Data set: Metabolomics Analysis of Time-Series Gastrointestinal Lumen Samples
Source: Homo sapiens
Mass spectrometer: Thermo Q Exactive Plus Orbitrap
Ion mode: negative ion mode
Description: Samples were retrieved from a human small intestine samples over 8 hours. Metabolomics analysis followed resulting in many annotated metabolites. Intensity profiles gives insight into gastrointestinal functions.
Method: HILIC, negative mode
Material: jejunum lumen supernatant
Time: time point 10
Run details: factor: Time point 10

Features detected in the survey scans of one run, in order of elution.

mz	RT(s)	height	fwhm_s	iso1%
103.0384	193	2.3e5	5	-
127.0384	193	1.0e5	6	-
116.9192	193	1.5e5	44	-
190.0529	194	6.7e5	6	-
227.0549	194	1.1e5	17	-
116.9268	194	3.1e5	2	-
201.0754	194	1.5e5	6	11
200.0550	194	8.9e4	17	-
112.9839	195	3.7e5	3	-
103.0384	195	2.3e5	2	7
89.0228	195	4.8e5	2	-
116.9268	195	3.0e5	1	-
490.3158	195	8.6e4	8	28
144.9218	196	5.9e5	1	-
230.9956	196	3.6e5	6	10
241.1182	196	1.4e5	7	15
112.9839	196	3.6e5	1	-
471.2404	196	2.0e5	7	29
183.0648	197	2.8e5	6	10
264.0867	198	4.6e5	11	14
116.9268	198	2.9e5	2	-
177.0389	198	1.1e5	6	11
213.0158	198	1.2e5	6	-
136.9897	198	9.9e4	7	-
140.9844	198	9.0e4	34	-
103.0384	199	2.3e5	4	-
112.9839	199	3.7e5	4	-
116.9269	199	3.0e5	3	-
233.0654	199	2.4e5	8	-
103.0384	201	2.0e5	2	-
194.0445	201	1.8e5	9	-
89.0228	201	5.0e5	13	-
152.0337	201	4.1e5	3	-
197.0495	202	2.9e5	7	-
240.1382	202	1.6e5	7	12
165.0402	202	4.3e5	10	-
103.0384	203	2.2e5	6	-
197.0434	203	9.0e4	8	-
144.9218	203	5.7e5	2	-
153.0402	203	3.3e5	7	6
258.0193	203	3.0e5	9	-
101.0228	204	4.1e5	6	-
146.0159	204	1.2e5	6	-
152.0337	204	5.8e5	6	8
144.9218	205	5.8e5	2	-
112.9839	205	4.1e5	4	-
84.0075	206	1.9e5	4	-
144.9218	206	5.8e5	2	-
116.9268	207	3.1e5	5	-
65.0129	207	2.7e5	20	-
317.1129	208	1.3e5	11	19
293.0656	208	8.6e4	15	23
143.0332	208	1.6e5	8	9
85.0279	208	4.8e5	6	-
170.0443	208	1.7e5	7	9
103.0384	208	1.7e5	2	-
144.9218	209	5.7e5	3	-
462.3209	209	1.3e5	11	-
223.0599	209	8.8e4	12	-
112.9839	210	3.6e5	2	3
103.0384	210	1.7e5	3	7
188.0913	210	1.7e5	8	-
211.0598	210	1.5e5	14	-
299.0526	210	2.9e5	7	13
177.0389	210	1.7e5	12	-
169.0490	211	8.6e4	11	7
84.0074	211	1.6e5	6	-
173.0439	211	4.0e5	6	9
310.0848	211	2.2e5	6	19
112.9839	213	3.3e5	2	-
116.9268	214	3.1e5	2	-
218.1020	214	6.6e5	6	9
313.0684	214	4.2e5	8	13
465.3202	214	3.4e5	11	-
253.0012	214	1.8e5	9	-
103.0384	214	1.6e5	3	-
213.0391	214	1.0e5	6	15
277.0917	214	9.5e4	8	9
217.0162	214	8.8e4	10	-
89.0229	216	4.4e5	2	-
112.9841	216	3.4e5	2	-
116.9268	216	3.4e5	4	-
482.2660	217	3.0e5	24	30
243.1338	217	2.7e5	8	-
236.0916	217	1.5e5	8	17
89.0229	217	3.8e5	1	-
144.9218	217	6.8e5	4	-
287.0696	217	1.5e5	5	20
63.2725	217	1.1e5	6	-
466.3237	217	1.0e5	9	-
61.9868	217	4.0e5	7	-
257.0655	217	2.8e5	8	12
254.0425	217	1.0e5	5	-
89.0228	218	5.2e5	3	-
116.9268	218	3.2e5	12	-
144.9218	218	6.5e5	3	2
116.9192	219	1.1e5	11	-
84.0075	220	2.3e5	8	-
183.0647	220	1.5e5	6	12
140.9844	221	8.4e4	9	-
112.9839	222	3.6e5	3	-
116.9191	222	1.2e5	1	-
239.0548	222	9.8e4	9	-
133.0489	222	2.4e5	1	-
89.0228	222	4.6e5	7	-
61.9868	223	3.0e5	3	-
84.0075	223	1.3e5	1	-
116.9192	223	1.2e5	2	8
159.0647	224	1.2e5	5	9
197.0441	224	3.4e5	8	11
173.0440	224	2.0e5	6	7
115.0384	224	1.5e5	2	4
61.9868	226	2.8e5	4	-
115.0384	226	1.5e5	4	-
84.0074	226	1.6e5	4	-
112.9840	226	3.1e5	1	-
137.0340	227	2.7e5	6	-
222.9905	227	2.3e5	10	7
509.2850	227	1.1e5	26	-
499.2716	227	9.8e4	17	31
144.9218	229	5.2e5	1	-
244.0815	229	1.6e5	17	-
89.0228	229	4.3e5	2	-
61.9868	229	2.3e5	2	-
156.0650	230	1.3e5	7	9
111.5721	230	1.1e5	23	-
893.5877	230	1.1e5	8	52
112.9839	231	3.0e5	1	-
84.0075	231	1.7e5	4	-
144.9218	231	5.1e5	2	-
116.9268	231	2.3e5	2	-
484.1264	232	1.9e5	12	23
89.0228	232	4.5e5	2	-
112.9839	232	3.2e5	2	-
116.9192	232	1.4e5	2	-
257.0656	233	3.0e5	9	13
144.9218	234	5.4e5	2	-
65.0129	234	2.6e5	21	-
116.9268	234	2.5e5	3	-
116.9268	235	2.6e5	2	-
269.0657	235	1.4e5	11	-
351.1800	236	1.2e5	12	-
89.0228	236	5.1e5	5	-
140.0085	236	1.6e5	3	6
226.0901	236	1.6e5	6	-
96.9584	237	1.1e5	6	-
89.0228	237	5.0e5	1	-
112.9839	237	3.9e5	4	-
144.9218	238	6.4e5	4	-
236.0552	238	4.0e5	9	13
61.9868	238	3.0e5	6	-
101.9321	238	2.7e5	8	-
84.0075	238	1.8e5	7	-
98.9375	238	1.1e5	6	-
116.9269	238	3.0e5	3	-
89.0228	238	5.4e5	4	-
168.0287	239	3.4e5	7	-
198.0757	239	1.2e5	7	13
253.0706	239	1.9e5	11	-
116.9192	239	1.6e5	8	-
85.0027	239	8.5e4	61	-
140.0085	240	2.1e5	6	6
116.9269	240	2.9e5	2	-
197.0666	240	1.0e5	38	-
101.9321	240	2.8e5	7	-
112.9839	241	4.3e5	4	-
116.9269	241	3.1e5	4	-
311.1675	242	1.7e5	23	-
98.9375	242	1.1e5	1	-
144.9218	242	6.6e5	4	-
144.9218	242	6.4e5	1	-
465.3204	243	2.4e5	10	-
144.9218	243	6.6e5	3	-
84.0075	243	1.4e5	4	-
122.0231	244	1.1e5	8	-
239.0549	244	1.8e5	10	14
73.0279	244	1.5e5	1	-
73.0279	245	1.8e5	1	6
130.0857	245	1.3e5	7	-
220.0601	245	2.0e5	9	-
87.0071	245	9.9e4	67	-
144.9218	246	6.6e5	2	-
112.9840	246	4.6e5	4	-
89.0228	246	4.5e5	3	-
274.0590	246	2.1e5	10	-
134.8930	246	1.7e5	17	-
98.9375	246	1.3e5	15	-
155.0334	247	2.0e5	7	9
73.0279	247	2.4e5	4	-
99.0071	247	1.5e5	7	-
84.0075	248	1.2e5	4	-
101.9321	248	2.7e5	27	-
144.9218	249	6.1e5	3	-
65.0129	249	2.2e5	5	-
112.9840	249	4.4e5	3	-
73.0279	249	1.4e5	2	-
169.0491	250	2.8e5	7	9
309.0816	250	1.6e5	9	13
152.0337	250	1.3e5	28	10
89.0228	251	4.8e5	3	-
144.9218	252	5.7e5	2	-
116.9192	253	1.5e5	2	9
112.9839	253	4.5e5	4	-
137.0228	253	9.5e4	22	-
65.0129	253	2.0e5	1	-
84.0075	254	1.2e5	5	-
121.0278	254	8.7e4	1	-
144.9218	254	5.6e5	1	-
84.0075	254	1.2e5	5	-
132.8662	255	2.6e5	12	-
240.0325	255	2.2e5	11	13
65.0129	255	1.9e5	3	-
116.9192	255	1.3e5	16	-
255.1128	256	3.5e5	16	17
65.0129	257	2.1e5	2	-
191.0547	257	1.7e5	7	-
98.9375	257	9.7e4	26	-
89.0228	257	6.2e5	6	-
185.0441	257	9.5e4	18	-
137.0228	257	8.3e4	30	-
116.9270	257	2.6e5	1	-
112.9840	258	4.2e5	4	-
215.0548	259	8.9e4	10	11
484.2995	259	1.8e5	11	-
71.0122	259	1.4e5	3	-
129.0177	259	9.0e4	29	-
144.9218	259	5.2e5	2	-
134.8930	259	1.8e5	17	-
113.0227	259	2.0e5	3	-
112.9839	260	4.1e5	2	-
61.9868	260	3.6e5	21	-
185.0208	260	2.2e5	7	7
71.0122	260	1.7e5	3	-
149.0439	261	2.7e5	7	-
484.1266	261	1.4e5	6	24
113.0227	261	2.2e5	2	7
131.0333	261	1.7e5	6	-
195.8094	261	1.2e5	30	-
201.0754	261	2.1e5	4	10
211.0711	261	9.3e4	5	-
112.9839	262	3.9e5	3	-
121.0278	262	9.1e4	31	-
65.0129	262	2.0e5	2	-
132.8662	263	3.1e5	6	-
197.0441	263	2.8e5	8	-
197.8065	263	1.4e5	27	-
591.3885	263	9.7e4	4	-
499.2720	263	8.9e4	5	-
144.9218	264	4.4e5	1	-
131.0333	264	1.0e5	7	-
116.9269	264	2.5e5	2	-
142.0493	264	1.5e5	6	-
197.0302	264	1.4e5	5	10
144.9218	265	4.3e5	1	-
112.9839	265	3.8e5	1	-
65.0129	265	2.6e5	5	-
243.0763	265	5.8e5	7	14
112.9840	265	3.5e5	2	-
484.2842	265	1.8e5	18	-
480.2771	265	1.3e5	7	30
243.0499	265	1.1e5	4	15
181.0491	265	1.1e5	21	12
116.9269	266	2.4e5	4	-
140.9845	266	1.3e5	16	-
511.3006	266	1.2e5	10	34
238.5779	266	1.1e5	8	-
238.0763	267	4.1e5	9	-
210.0871	267	3.0e5	6	11
144.9218	267	4.4e5	3	-
112.9840	267	3.9e5	2	-
224.0664	268	2.7e5	5	10
515.3029	268	1.4e5	4	24
144.9218	268	4.5e5	2	-
132.8662	268	3.8e5	6	-
531.2979	268	1.3e5	7	31
102.0544	269	9.5e4	3	-
116.9269	269	2.2e5	8	-
381.9844	269	2.5e5	4	16
258.0469	269	1.6e5	4	-
309.0444	269	8.5e4	4	-
644.3648	270	3.8e5	4	37
78.9172	270	1.2e5	1	-
144.9219	270	4.0e5	3	-
115.9190	270	5.3e5	4	-
75.0071	270	2.8e5	3	-
65.0129	270	2.5e5	4	-
196.0479	270	1.7e5	5	6
178.8138	271	2.8e5	3	-
176.8158	271	1.6e5	3	-
180.8114	271	1.1e5	3	-
213.7825	271	9.4e4	2	-
257.7325	271	1.4e5	3	-
259.7304	271	1.4e5	3	-
75.0071	272	3.0e5	3	-
285.7066	272	1.2e5	7	-
287.7041	272	9.3e4	8	-
65.0129	272	2.9e5	1	-
160.8414	273	4.0e5	1	-
65.0129	273	2.1e5	2	-
299.6840	273	1.2e5	6	-
305.6780	273	2.2e5	6	-
331.6538	273	1.8e5	5	-
243.7643	273	1.7e5	5	-
301.6820	274	3.4e5	6	-
329.6560	274	1.5e5	5	-
373.6054	274	1.2e5	4	-
333.6516	274	8.3e4	5	-
178.8426	274	5.8e5	5	-
124.9227	274	1.2e5	4	-
241.7662	274	1.0e5	4	-
160.8414	274	6.9e5	3	-
180.8406	274	6.3e5	5	-
158.8434	274	3.5e5	3	-
162.8394	274	3.4e5	4	-
182.8234	274	3.0e5	4	-
205.8995	274	2.9e5	4	-
375.6033	274	2.0e5	4	-
296.6854	274	1.9e5	5	-
267.8493	274	1.8e5	6	-
177.8680	274	1.8e5	3	-
207.8974	274	1.4e5	3	-
184.8214	274	1.3e5	4	-
203.9015	274	1.3e5	3	-
377.6013	274	1.2e5	4	-
327.0934	274	1.2e5	5	-
245.7624	274	9.8e4	4	-
175.8701	274	8.8e4	3	-
233.9306	274	8.8e4	4	-
389.6672	274	8.3e4	3	-
303.6800	275	4.0e5	6	-
294.6873	275	1.7e5	5	-
265.8512	275	1.7e5	5	-
180.8255	275	1.4e5	4	-
126.9207	275	1.3e5	3	-
298.6837	275	9.0e4	5	-
226.0345	275	1.6e5	4	-
224.7615	275	6.9e5	7	-
220.7655	275	3.9e5	7	-
387.0105	275	1.1e5	4	-
385.0126	275	1.1e5	4	-
391.6650	275	8.5e4	3	-
531.2536	275	8.4e4	7	-
65.0129	276	2.2e5	2	-
226.7597	276	1.6e5	7	-
250.7377	276	9.8e4	7	-
115.9190	276	4.7e5	4	-
144.9218	276	3.1e5	1	-
351.0920	276	2.9e5	5	-
492.3314	277	3.0e5	4	33
272.9429	277	8.7e4	4	-
257.7325	277	1.1e5	3	-
245.0658	277	9.9e4	4	-
112.9840	277	3.6e5	3	-
168.0321	277	2.3e5	5	-
259.7304	277	1.0e5	3	-
228.0535	278	2.0e5	5	-
241.7568	278	8.8e4	3	-
176.8158	279	3.1e5	5	-
180.8115	279	2.2e5	5	-
145.0490	279	1.4e5	8	-
178.8137	279	4.9e5	5	-
144.9218	279	3.4e5	7	-
204.0864	280	8.6e4	4	-
115.9191	280	5.2e5	6	-
197.8066	280	9.2e4	6	-
355.1233	280	4.6e5	4	17
326.1022	280	3.8e5	7	20
243.0497	280	2.3e5	4	-
277.1183	281	1.7e5	6	19
375.1547	281	1.5e5	4	22
345.0946	281	1.1e5	4	-
140.9844	281	8.7e4	6	-
112.9840	281	4.0e5	3	-
78.9173	281	2.7e5	2	-
115.0192	281	1.3e5	6	-
160.9339	281	1.3e5	8	-
199.0459	281	8.3e4	4	-
242.0520	281	6.1e5	4	6
61.9868	281	4.4e5	6	-
465.3202	281	2.8e5	9	28
116.9269	281	2.6e5	7	-
243.9910	281	1.1e5	5	-
393.1292	281	9.9e4	3	26
80.9152	282	2.4e5	2	-
65.0129	282	2.0e5	6	-
132.8662	282	6.4e5	3	-
134.8635	282	4.9e5	5	-
136.8615	282	1.9e5	5	-
238.0763	283	5.5e5	3	25
112.9842	283	3.4e5	2	-
341.1076	283	2.8e5	3	14
309.0816	283	2.3e5	3	14
249.0969	283	1.8e5	3	12
480.2770	283	8.4e4	4	29
557.3134	283	1.9e5	4	36
132.8662	283	6.0e5	2	-
205.0428	283	1.7e5	3	-
204.0350	283	1.4e5	7	-
171.0396	283	9.7e4	3	-
531.2979	284	2.0e5	3	31
